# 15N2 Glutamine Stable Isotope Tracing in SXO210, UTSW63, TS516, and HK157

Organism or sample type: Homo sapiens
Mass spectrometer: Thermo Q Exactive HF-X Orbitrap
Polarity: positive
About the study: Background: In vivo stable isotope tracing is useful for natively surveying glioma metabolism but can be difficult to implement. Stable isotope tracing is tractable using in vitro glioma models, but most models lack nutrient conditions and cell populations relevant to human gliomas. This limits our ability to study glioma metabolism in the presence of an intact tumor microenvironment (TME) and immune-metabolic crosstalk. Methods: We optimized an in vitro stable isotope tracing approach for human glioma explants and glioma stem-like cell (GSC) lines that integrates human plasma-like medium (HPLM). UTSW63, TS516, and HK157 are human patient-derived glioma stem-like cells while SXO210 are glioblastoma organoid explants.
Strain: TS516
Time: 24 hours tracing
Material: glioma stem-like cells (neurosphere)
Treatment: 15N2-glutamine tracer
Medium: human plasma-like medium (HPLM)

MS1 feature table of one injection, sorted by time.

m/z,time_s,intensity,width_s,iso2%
114.104,434,3.7e4,9,-
278.028,434,3.1e4,9,-
407.109,434,3.1e4,7,-
446.074,434,2.9e4,11,-
380.147,434,2.8e4,7,-
122.096,434,2.6e4,29,-
75.056,434,2.6e4,8,-
254.003,434,2.4e4,6,-
224.844,435,8.1e4,12,-
300.010,435,6.0e4,8,-
144.065,435,3.4e4,16,-
165.930,435,3.4e4,16,-
208.132,435,2.8e4,11,-
119.081,435,2.4e4,12,-
250.024,435,2.4e4,27,-
732.550,435,2.3e4,26,-
160.107,436,3.4e5,9,-
166.053,436,7.0e4,5,-
372.099,436,4.7e4,13,-
422.957,436,3.9e4,13,-
124.039,436,3.8e4,11,-
82.052,436,3.2e4,7,-
154.085,436,2.7e4,16,-
98.918,438,1.5e5,20,-
113.129,438,9.6e4,15,-
114.893,438,9.3e4,11,-
231.061,438,8.4e4,39,-
113.105,438,7.2e4,8,-
180.086,438,4.1e4,16,-
406.984,438,4.0e4,16,-
114.104,438,3.5e4,7,-
113.114,438,3.3e4,8,-
175.107,438,3.1e4,9,-
85.076,438,2.7e4,18,-
267.004,438,2.6e4,9,-
322.076,438,2.5e4,8,-
213.122,438,2.4e4,26,-
112.112,439,3.8e4,25,-
170.853,439,2.8e4,6,-
237.107,439,2.5e4,7,-
155.080,440,3.7e5,11,-
307.025,440,3.0e4,18,-
119.104,441,2.9e5,13,-
202.037,441,1.8e5,7,-
82.945,441,1.2e5,25,-
157.077,441,1.0e5,15,-
246.001,441,5.3e4,7,-
261.975,441,4.4e4,6,-
114.892,442,1.1e5,20,-
140.985,442,5.7e4,16,-
154.058,443,3.5e5,3,-
133.982,443,1.2e5,16,-
147.022,443,1.1e5,7,-
76.039,443,5.2e4,15,-
274.273,443,3.6e4,5,-
122.027,443,3.2e4,3,-
224.843,445,9.3e4,3,-
331.043,445,4.8e4,5,-
86.060,446,4.0e5,7,-
162.112,446,3.1e5,11,-
181.028,446,2.9e5,16,-
177.134,446,1.4e5,9,-
115.050,446,5.5e4,5,-
224.841,448,2.7e5,10,-
438.178,449,2.9e5,8,-
433.141,449,2.8e5,7,-
114.073,449,2.6e5,132,-
300.859,449,1.9e5,10,-
152.022,449,1.7e5,10,-
323.083,450,3.8e5,9,-
131.679,450,3.5e5,8,-
132.475,450,3.5e5,8,-
77.626,450,1.6e5,7,-
361.038,451,4.0e5,7,-
207.988,451,3.6e5,10,-
371.099,451,3.0e5,18,-
137.132,451,1.8e5,14,-
247.057,453,3.8e5,7,-
172.030,453,3.5e5,8,-
77.581,453,1.2e5,13,-
192.121,454,2.1e5,10,-
74.060,455,3.2e5,9,-
402.178,456,1.3e5,21,-
215.124,457,3.0e5,8,-
194.032,457,9.3e4,8,-
216.014,458,3.2e5,8,-
126.021,459,2.8e5,7,-
83.061,459,7.0e4,11,-
79.989,461,7.1e4,6,-
144.063,461,5.9e4,5,-
82.945,462,3.7e5,7,-
114.892,462,3.6e5,6,-
118.108,462,3.3e5,5,-
114.893,462,1.9e5,6,-
332.094,462,1.7e5,9,-
272.793,462,1.5e5,6,-
203.052,462,1.0e5,7,-
170.854,462,9.2e4,9,-
257.136,462,8.0e4,14,-
288.767,462,7.9e4,5,-
88.050,462,7.2e4,9,-
312.115,462,7.0e4,6,-
208.117,462,6.0e4,8,-
112.112,462,5.0e4,3,-
194.102,462,3.7e4,7,-
109.076,462,3.2e4,5,-
172.851,462,3.2e4,6,-
122.084,463,2.0e5,6,-
315.078,463,1.4e5,5,-
122.084,463,1.3e5,6,-
293.096,463,1.2e5,5,-
235.092,463,1.2e5,5,-
332.074,463,1.2e5,8,-
313.982,463,1.1e5,7,-
198.096,463,1.1e5,5,-
130.159,463,8.9e4,17,-
317.850,463,7.6e4,6,-
122.088,463,5.6e4,5,-
290.765,463,3.5e4,5,-
711.067,464,3.6e5,6,-
715.060,464,3.1e5,7,-
717.058,464,1.6e5,6,-
709.069,464,1.1e5,6,-
156.113,464,1.1e5,14,-
338.049,464,9.8e4,5,-
285.902,464,9.5e4,6,-
210.079,464,9.1e4,14,-
157.073,464,8.6e4,8,-
251.123,464,5.8e4,5,-
332.560,465,3.3e5,5,-
292.101,465,3.3e5,7,-
231.061,465,2.8e5,8,-
227.943,465,1.8e5,6,-
301.876,465,1.3e5,7,-
122.107,465,1.2e5,9,-
108.011,465,1.1e5,5,-
162.076,465,9.1e4,7,-
187.071,465,8.9e4,7,-
112.050,465,8.8e4,14,-
100.075,465,6.5e4,14,-
377.805,465,5.9e4,7,-
128.070,465,4.4e4,22,-
125.071,465,3.9e4,10,-
243.918,466,2.8e5,7,-
420.013,466,2.8e5,5,-
463.977,466,2.8e5,5,-
143.048,466,2.7e5,7,-
441.995,466,2.6e5,5,-
626.947,466,2.4e5,5,-
398.031,466,2.3e5,5,-
364.903,466,2.3e5,5,-
80.049,466,2.3e5,15,-
146.092,466,2.1e5,8,-
435.987,466,2.0e5,5,-
167.048,466,1.9e5,8,-
390.913,466,1.8e5,6,-
294.999,466,1.8e5,5,-
269.127,466,1.7e5,13,-
374.939,466,1.6e5,5,-
127.021,466,1.5e5,6,-
392.910,466,1.4e5,7,-
259.891,466,1.3e5,7,-
348.068,466,1.3e5,9,-
203.931,466,1.3e5,6,-
406.887,466,1.3e5,5,-
171.981,466,1.1e5,6,-
360.148,466,8.9e4,8,-
96.044,466,7.5e4,15,-
287.899,466,7.2e4,7,-
448.871,466,6.4e4,6,-
172.152,466,5.8e4,16,-
144.065,466,5.8e4,6,-
198.861,466,5.2e4,8,-
77.626,466,5.0e4,16,-
495.925,467,2.8e5,5,-
457.969,467,2.7e5,5,-
365.104,467,2.5e5,10,-
381.078,467,1.8e5,6,-
224.841,467,1.7e5,8,-
187.957,467,1.5e5,7,-
350.926,467,1.1e5,5,-
290.110,467,9.2e4,11,-
84.059,467,8.5e4,10,-
225.042,467,4.6e4,11,-
316.054,469,3.2e5,5,-
369.983,469,2.8e5,5,-
178.058,469,1.3e5,9,-
428.035,469,9.7e4,9,-
130.038,469,8.2e4,9,-
80.309,469,4.7e4,13,-
564.048,470,3.6e5,10,-
522.060,470,3.0e5,5,-
205.129,470,2.6e5,7,-
506.086,470,2.6e5,5,-
542.066,470,2.2e5,8,-
524.055,470,1.8e5,7,-
538.034,470,1.5e5,6,-
136.021,470,1.3e5,18,-
82.065,470,7.4e4,7,-
372.100,470,5.0e4,11,-
152.031,471,2.7e5,9,-
369.018,471,1.9e5,6,-
702.070,471,1.8e5,8,-
559.088,471,1.5e5,6,-
384.992,471,1.3e5,7,-
331.091,471,1.1e5,5,-
85.028,471,1.1e5,17,-
224.986,471,1.0e5,7,-
170.096,471,5.3e4,18,-
391.037,472,3.5e5,7,-
337.108,472,3.1e5,6,-
586.030,472,2.4e5,8,-
602.004,472,1.6e5,8,-
167.021,472,1.2e5,6,-
129.066,472,1.2e5,13,-
448.996,472,1.2e5,6,-
711.165,472,1.1e5,5,-
269.017,472,9.6e4,8,-
337.096,472,6.9e4,5,-
114.055,472,6.7e4,17,-
77.581,472,5.5e4,9,-
402.126,472,5.4e4,9,-
147.068,473,2.2e5,6,-
84.046,473,1.3e5,9,-
724.051,473,1.2e5,5,-
433.022,473,1.1e5,8,-
225.053,473,1.1e5,9,-
708.078,473,9.3e4,14,-
601.072,473,8.6e4,6,-
99.055,473,8.5e4,29,-
84.046,473,6.5e4,8,-
264.972,474,1.6e5,6,-
280.946,474,8.7e4,9,-
465.142,474,6.5e4,20,-
183.061,474,6.2e4,15,-
222.083,474,5.1e4,8,-
248.998,476,8.1e4,10,-
266.969,476,6.3e4,6,-
568.182,476,5.4e4,8,-
105.042,476,5.2e4,3,-
112.112,476,4.8e4,9,-
88.021,476,3.4e4,8,-
86.060,477,3.7e5,8,-
87.044,477,2.2e5,8,-
361.049,477,6.6e4,7,-
177.134,477,6.2e4,13,-
126.970,477,5.7e4,25,-
345.075,477,5.4e4,6,-
112.895,478,2.2e5,9,-
128.953,478,9.0e4,9,-
145.097,478,7.0e4,8,-
114.892,478,6.4e4,8,-
104.992,478,5.9e4,12,-
320.872,478,5.6e4,7,-
344.065,478,5.1e4,8,-
234.982,478,4.3e4,5,-
396.841,478,4.1e4,6,-
322.909,478,4.1e4,7,-
353.025,478,3.5e4,6,-
347.033,478,3.2e4,8,-
274.273,478,3.0e4,6,-
195.122,478,2.8e4,5,-
473.118,479,1.3e5,8,-
144.927,479,1.1e5,8,-
208.972,479,9.3e4,6,-
160.901,479,7.2e4,8,-
94.929,479,6.1e4,9,-
75.056,479,5.8e4,9,-
304.898,479,5.8e4,7,-
495.099,479,5.6e4,8,-
338.883,479,5.4e4,8,-
260.906,479,3.8e4,8,-
194.996,479,3.8e4,6,-
398.849,479,3.2e4,7,-
372.099,479,2.4e4,6,-
406.985,479,2.3e4,6,-
87.055,480,2.1e5,7,-
116.034,480,8.4e4,7,-
171.016,480,7.1e4,6,-
76.041,480,3.8e4,5,-
203.113,480,3.7e4,8,-
382.876,480,3.6e4,6,-
78.955,481,9.4e4,12,-
154.016,481,5.0e4,5,-
135.977,481,4.6e4,5,-
225.042,481,2.9e4,7,-
120.003,482,1.7e5,5,-
390.009,482,8.7e4,5,-
104.127,482,7.3e4,5,-
266.122,482,5.7e4,5,-
251.069,482,4.5e4,5,-
360.089,482,4.2e4,5,-
84.064,482,4.1e4,9,-
271.016,482,3.9e4,3,-
284.031,484,2.5e5,9,-
228.036,484,1.9e5,11,-
132.065,484,8.0e4,8,-
288.104,484,4.6e4,6,-
449.086,486,1.9e5,7,-
561.102,486,1.7e5,9,-
366.023,486,1.2e5,11,-
575.098,487,3.1e5,10,-
224.026,487,3.0e5,7,-
758.163,487,2.7e5,5,-
269.127,487,2.6e5,15,-
613.082,487,2.0e5,10,-
736.181,487,1.9e5,6,-
453.101,487,1.5e5,5,-
199.180,487,1.2e5,9,-
300.860,487,1.2e5,17,-
297.587,487,1.1e5,5,-
591.101,488,3.9e5,7,-
184.062,488,3.4e5,11,-
184.084,488,3.4e5,9,-
198.088,488,2.8e5,9,-
551.093,488,2.8e5,7,-
349.066,488,2.5e5,9,-
569.090,488,2.3e5,8,-
146.981,488,2.0e5,10,-
695.131,488,2.0e5,7,-
677.134,488,1.6e5,9,-
184.729,488,1.5e5,8,-
205.081,488,1.4e5,13,-
244.010,488,1.3e5,11,-
688.111,488,1.1e5,9,-
248.058,488,1.0e5,9,-
257.136,488,9.7e4,9,-
100.321,488,7.6e4,9,-
529.111,489,4.0e5,7,-
666.129,489,3.2e5,10,-
591.072,489,2.9e5,9,-
184.057,489,2.7e5,7,-
291.063,489,2.6e5,9,-
717.112,489,2.1e5,9,-
183.420,489,1.9e5,7,-
165.050,489,1.8e5,24,-
263.049,489,1.8e5,8,-
77.021,489,1.5e5,6,-
272.146,489,1.3e5,17,-
355.069,489,1.3e5,7,-
340.027,489,1.2e5,13,-
166.026,489,1.1e5,7,-
77.580,489,9.6e4,11,-
88.039,491,4.0e5,7,-
309.087,491,4.0e5,10,-
100.021,491,2.8e5,8,-
426.046,491,2.8e5,9,-
207.058,491,2.2e5,15,-
238.044,491,2.0e5,10,-
300.006,491,1.8e5,15,-
76.021,491,1.6e5,8,-
223.032,491,1.6e5,13,-
366.143,491,1.0e5,6,-
369.120,491,9.8e4,8,-
382.043,491,9.8e4,15,-
162.021,492,2.1e5,8,-
557.101,492,1.4e5,10,-
331.069,492,9.5e4,10,-
81.045,492,7.1e4,21,-
235.150,493,3.6e5,5,-
213.098,493,2.4e5,18,-
699.115,493,2.1e5,7,-
91.054,494,2.7e5,388,-
408.006,494,2.5e5,11,-
104.087,494,1.6e5,10,-
136.021,494,1.4e5,8,-
397.071,494,1.0e5,8,-
74.097,494,9.2e4,10,-
392.032,495,3.1e5,18,-
224.840,495,3.0e5,10,-
245.112,495,2.7e5,7,-
154.016,495,1.6e5,7,-
347.043,495,1.1e5,14,-
565.052,495,1.1e5,7,-
405.983,495,1.0e5,14,-
85.028,496,4.0e5,8,-
171.076,496,3.1e5,6,-
375.089,496,2.8e5,6,-
370.002,496,2.7e5,6,-
210.079,496,2.5e5,8,-
131.033,496,2.2e5,6,-
115.086,496,1.7e5,6,-
114.055,496,1.1e5,8,-
77.625,496,1.1e5,15,-
85.041,496,9.1e4,6,-
307.025,496,6.8e4,10,-
118.065,496,6.4e4,13,-
377.032,497,2.7e5,6,-
149.057,497,2.5e5,8,-
399.013,497,2.2e5,7,-
223.971,497,2.1e5,7,-
214.090,497,1.9e5,17,-
520.152,497,1.9e5,8,-
119.089,497,1.4e5,11,-
82.065,497,1.2e5,6,-
185.031,497,8.3e4,6,-
214.005,498,3.9e5,7,-
383.040,498,3.7e5,8,-
229.979,498,2.2e5,8,-
226.037,498,2.0e5,7,-
